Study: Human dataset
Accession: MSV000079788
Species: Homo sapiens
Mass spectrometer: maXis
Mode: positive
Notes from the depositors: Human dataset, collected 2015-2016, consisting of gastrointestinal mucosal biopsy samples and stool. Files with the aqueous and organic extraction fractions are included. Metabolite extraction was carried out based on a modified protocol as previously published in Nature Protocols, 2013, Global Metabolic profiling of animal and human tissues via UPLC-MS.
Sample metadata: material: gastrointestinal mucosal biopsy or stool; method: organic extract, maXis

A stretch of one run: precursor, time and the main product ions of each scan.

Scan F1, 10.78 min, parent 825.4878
[127.0026, 51];[134.1018, 54];[146.9895, 59];[153.0679, 54];[184.0752, 439];[185.0754, 53];[195.0173, 51];[206.0564, 102];[222.0871, 50];[233.7537, 49];[288.9822, 93];[289.9885, 58];[303.9859, 69];[305.9844, 1000];[306.9838, 207];[307.9808, 205];[339.2059, 55];[354.0751, 56];[373.9381, 59];[376.2325, 60];[522.2746, 49];[648.4676, 106];[649.4646, 50];[666.4899, 110];[677.3936, 50];[707.5535, 68];[726.5544, 55];[825.4877, 95]

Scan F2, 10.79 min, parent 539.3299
[139.9982, 93];[171.0163, 119];[173.0996, 111];[183.0484, 87];[184.0737, 480];[186.9823, 98];[203.1476, 142];[212.1903, 95];[236.0644, 107];[241.0149, 84];[242.2045, 114];[257.1759, 102];[266.9546, 98];[275.9044, 87];[282.0398, 96];[284.9717, 102];[293.1604, 92];[297.9890, 86];[305.9264, 89];[353.2677, 92];[370.0047, 89];[371.2523, 111];[378.3019, 108];[458.0356, 92];[497.3270, 90];[520.4999, 92];[537.6357, 104];[539.3313, 1000]

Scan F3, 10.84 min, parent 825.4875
[102.0908, 61];[104.1082, 101];[107.0810, 58];[133.1066, 69];[184.0734, 639];[185.0742, 96];[206.9155, 64];[215.1390, 74];[293.2344, 61];[303.9868, 70];[305.9825, 1000];[306.9827, 413];[307.9877, 58];[311.2542, 75];[322.9809, 82];[327.9547, 63];[342.2138, 66];[343.3105, 68];[380.2793, 79];[401.2245, 67];[463.9199, 62];[463.9541, 62];[502.5259, 58];[648.4745, 58];[649.4820, 60];[751.3647, 60];[823.6727, 84];[825.4853, 203]

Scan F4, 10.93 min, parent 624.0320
[331.9540, 23];[393.9697, 34];[413.9750, 23];[415.9709, 22];[455.9860, 38];[475.9921, 28];[477.9885, 61];[540.0045, 145];[558.0157, 49];[622.0283, 1000];[624.0316, 28]

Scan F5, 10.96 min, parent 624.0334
[331.9525, 24];[393.9693, 44];[413.9757, 21];[415.9702, 27];[455.9856, 36];[475.9922, 39];[477.9881, 65];[540.0049, 145];[558.0139, 58];[622.0290, 1000];[624.0312, 26]

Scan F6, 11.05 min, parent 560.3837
[151.9885, 31];[184.0762, 58];[193.2010, 34];[198.0554, 31];[200.0128, 31];[220.1781, 41];[250.9380, 32];[253.0964, 36];[259.0157, 30];[281.9600, 34];[291.0750, 80];[309.6685, 37];[347.1398, 292];[348.1389, 42];[403.2021, 1000];[403.2697, 33];[404.2038, 201];[405.2085, 64];[419.3137, 32];[458.2222, 39];[459.2655, 372];[460.2657, 161];[461.2731, 59];[464.0743, 33];[481.6748, 30];[511.4685, 31];[515.3270, 262];[516.3293, 138]

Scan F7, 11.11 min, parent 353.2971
[46.0044, 20];[95.0857, 36];[98.9826, 37];[104.1050, 42];[124.9991, 209];[125.9260, 20];[126.9990, 24];[148.0846, 30];[166.0603, 21];[166.8241, 25];[167.0656, 32];[175.0699, 20];[176.1209, 20];[184.0732, 1000];[185.0770, 50];[186.0780, 38];[197.1472, 26];[203.1879, 21];[240.9660, 27];[256.2638, 43];[264.2668, 154];[266.2807, 45];[267.2850, 22];[284.2928, 23];[344.2828, 27]

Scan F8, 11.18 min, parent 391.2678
[73.9908, 70];[98.9590, 70];[112.1326, 93];[124.9976, 80];[126.8444, 73];[145.0128, 73];[149.0221, 1000];[150.0277, 88];[184.0669, 80];[185.8892, 88];[188.1427, 94];[191.0991, 85];[195.0374, 75];[195.0845, 77];[214.8835, 75];[228.9832, 85];[233.9153, 83];[235.1482, 80];[243.9497, 96];[244.0895, 78];[253.0173, 75];[253.8306, 70];[264.2698, 88];[274.9645, 72];[296.8168, 89];[378.9476, 72];[381.2690, 105];[389.2501, 115]

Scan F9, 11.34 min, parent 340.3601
[109.0983, 99];[113.9832, 102];[115.9676, 79];[124.1227, 104];[133.0703, 69];[142.1277, 91];[143.0891, 76];[147.0128, 117];[156.8911, 76];[164.1462, 94];[165.0746, 111];[170.2037, 94];[173.0108, 74];[175.1035, 92];[184.0800, 74];[189.0457, 70];[211.2128, 124];[214.2189, 77];[242.1768, 72];[243.0127, 86];[259.9279, 97];[265.2847, 101];[270.2842, 87];[276.9357, 79];[284.3019, 91];[292.8609, 69];[338.3390, 124];[340.3600, 1000]

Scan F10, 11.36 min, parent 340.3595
[95.0874, 56];[97.1062, 86];[101.9565, 64];[105.0363, 52];[107.0875, 67];[112.1212, 70];[114.0915, 72];[116.1089, 139];[123.0796, 55];[130.1174, 50];[135.1191, 52];[150.0239, 56];[155.0863, 55];[164.9954, 53];[166.1669, 45];[197.1328, 73];[207.0048, 48];[214.2250, 79];[215.1133, 50];[227.0528, 62];[227.8502, 61];[240.2411, 47];[242.2469, 69];[243.2607, 96];[304.8185, 76];[314.7013, 88];[338.2988, 64];[340.3599, 1000]

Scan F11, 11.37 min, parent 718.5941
[84.0734, 24];[123.1171, 25];[124.0865, 35];[124.8635, 31];[124.9997, 60];[184.0751, 1000];[184.8903, 28];[185.0780, 100];[186.0789, 25];[243.1770, 23];[264.2711, 34];[266.2848, 80];[273.2672, 23];[282.2837, 37];[284.1436, 25];[284.2956, 72];[361.9472, 28];[421.2378, 23];[520.5106, 47];[533.8128, 24];[538.5251, 153];[539.5269, 84];[540.5265, 30];[556.5316, 75];[557.5377, 59];[565.3243, 27];[575.2691, 30];[575.5021, 25]

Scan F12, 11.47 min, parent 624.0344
[331.9539, 22];[393.9710, 35];[413.9756, 25];[415.9716, 25];[455.9848, 35];[475.9927, 42];[477.9877, 62];[540.0055, 131];[558.0144, 48];[622.0284, 1000];[624.0307, 33]
